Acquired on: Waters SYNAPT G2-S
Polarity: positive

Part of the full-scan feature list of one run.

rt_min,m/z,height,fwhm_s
7.94,221.1501,3.1e2,28
8.02,120.1020,1.1e3,45
8.02,483.2187,6.8e2,139
8.02,191.1479,5.0e2,52
8.02,225.2056,4.3e2,49
8.02,257.1961,4.1e2,24
8.02,313.2938,3.7e2,25
8.08,294.9284,8.9e2,40
8.08,214.9540,4.8e2,20
8.08,309.1818,3.8e2,17
8.16,278.9523,1.0e3,40
8.16,125.0259,7.6e2,32
8.16,314.1826,5.3e2,29
8.16,217.1899,4.3e2,37
8.22,227.2227,1.1e3,57
8.22,204.1015,7.8e2,17
8.22,352.8869,6.9e2,37
8.22,312.3611,3.6e2,20
8.22,615.2952,3.5e2,35
8.27,144.9277,8.7e2,107
8.27,230.1863,8.4e2,37
8.27,266.1583,7.4e2,73
8.27,203.2225,7.2e2,42
8.27,273.2637,7.1e2,37
8.27,225.1595,6.6e2,57
8.27,752.2367,6.3e2,37
8.27,368.8607,5.5e2,40
8.27,322.9890,3.2e2,28
8.27,340.1931,3.2e2,33
8.35,376.9311,1.2e3,37
8.35,257.2326,9.8e2,54
8.35,223.1910,9.5e2,17
8.35,360.9582,9.3e2,42
8.35,331.2108,8.6e2,74
8.35,126.1281,7.6e2,20
8.35,296.1698,6.8e2,79
8.35,162.8998,6.6e2,163
8.35,156.1494,5.9e2,64
8.35,779.1424,5.5e2,37
8.35,198.1601,4.6e2,44
